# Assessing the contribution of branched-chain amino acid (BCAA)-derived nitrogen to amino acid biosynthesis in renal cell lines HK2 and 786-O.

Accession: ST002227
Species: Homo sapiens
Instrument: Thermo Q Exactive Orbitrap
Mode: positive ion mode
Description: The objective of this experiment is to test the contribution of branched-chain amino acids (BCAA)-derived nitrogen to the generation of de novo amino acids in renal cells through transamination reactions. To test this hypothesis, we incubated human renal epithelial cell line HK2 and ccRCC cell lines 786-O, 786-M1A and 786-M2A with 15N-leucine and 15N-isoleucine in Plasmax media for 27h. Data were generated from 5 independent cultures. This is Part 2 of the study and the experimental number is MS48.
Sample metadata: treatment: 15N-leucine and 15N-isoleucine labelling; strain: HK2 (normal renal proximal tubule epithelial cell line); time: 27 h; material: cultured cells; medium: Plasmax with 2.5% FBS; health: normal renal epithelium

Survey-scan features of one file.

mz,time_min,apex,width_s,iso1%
245.076,13.20,1.2e5,10,-
240.170,13.20,1.2e5,82,-
142.086,13.20,1.2e5,77,-
724.212,13.20,1.1e5,9,-
621.691,13.22,9.0e5,34,-
307.082,13.22,3.7e5,13,42
621.066,13.22,3.5e5,23,-
570.997,13.22,3.1e5,39,-
212.062,13.22,2.7e5,10,-
342.201,13.22,2.3e5,45,-
212.081,13.22,2.0e5,29,-
525.028,13.22,1.9e5,30,-
164.128,13.22,1.8e5,31,-
160.075,13.22,1.8e5,24,-
170.117,13.22,1.8e5,119,-
248.076,13.22,1.8e5,10,-
723.928,13.22,1.3e5,23,-
160.096,13.22,1.2e5,117,-
212.178,13.22,1.2e5,25,-
189.123,13.22,1.2e5,112,-
180.101,13.22,1.2e5,122,-
250.068,13.22,1.1e5,9,-
264.083,13.22,1.0e5,5,-
111.055,13.22,1.0e5,87,-
177.112,13.22,1.0e5,98,-
174.112,13.22,9.6e4,117,-
621.940,13.24,8.4e5,34,44
709.645,13.24,6.4e5,33,-
212.105,13.24,4.2e5,43,-
249.071,13.24,3.7e5,10,-
212.103,13.24,3.0e5,44,-
277.198,13.24,1.7e5,121,-
212.130,13.24,1.6e5,9,-
712.076,13.26,3.8e5,10,-
212.108,13.26,1.8e5,40,-
270.147,13.26,1.5e5,42,-
131.106,13.26,1.1e5,107,-
262.050,13.28,4.1e5,39,-
212.086,13.28,3.6e5,38,-
116.070,13.30,5.3e5,148,-
258.109,13.30,4.6e5,8,-
247.093,13.30,4.4e5,38,-
162.112,13.30,1.8e5,4,-
665.338,13.30,1.4e5,8,-
711.216,13.32,7.8e5,34,39
622.190,13.32,7.7e5,35,-
712.717,13.32,2.9e5,11,-
571.996,13.32,1.8e5,42,34
162.076,13.32,1.2e5,84,-
372.065,13.32,1.1e5,49,-
621.442,13.34,1.0e6,33,-
621.191,13.34,8.7e5,27,-
529.986,13.34,3.6e5,31,-
712.290,13.34,3.2e5,13,-
664.738,13.34,2.0e5,13,-
146.081,13.34,1.1e5,116,-
153.091,13.34,1.0e5,35,-
212.126,13.41,2.4e5,14,-
188.115,13.41,2.0e5,13,-
711.644,13.41,1.8e5,27,-
227.102,13.43,1.5e5,93,-
159.065,13.43,1.4e5,119,-
664.605,13.43,1.4e5,15,-
215.163,13.43,1.1e5,100,-
404.024,13.43,1.0e5,31,-
137.983,13.43,9.8e4,57,-
115.075,13.45,1.2e5,116,-
134.081,13.45,1.2e5,112,-
168.123,13.45,1.0e5,66,-
218.110,13.45,1.0e5,20,-
212.009,13.45,9.8e4,21,-
622.689,13.47,1.6e5,33,-
248.090,13.47,1.3e5,38,-
143.106,13.49,1.0e5,112,-
252.003,13.49,9.7e4,99,-
212.063,13.51,1.7e5,16,-
212.128,13.51,1.4e5,16,-
264.070,13.53,1.0e5,9,-
705.792,13.55,9.8e4,18,-
215.015,13.58,3.7e5,18,-
713.074,13.58,1.1e5,11,-
712.361,13.60,1.4e5,14,-
712.434,13.62,1.4e5,11,-
141.050,13.62,1.0e5,47,-
127.111,13.62,9.8e4,114,-
205.154,13.64,9.6e4,11,-
275.103,13.66,9.8e4,35,-
302.146,13.66,9.8e4,29,-
194.117,13.68,4.6e5,153,-
253.179,13.68,2.6e5,127,-
236.072,13.68,1.9e5,18,-
310.234,13.68,1.3e5,22,-
173.092,13.68,1.1e5,104,-
297.915,13.68,1.1e5,37,-
98.984,13.70,8.0e5,52,-
711.932,13.70,2.9e5,6,-
344.226,13.70,1.3e5,20,-
405.198,13.70,1.1e5,32,-
129.102,13.70,1.0e5,32,-
715.720,13.72,3.4e5,10,-
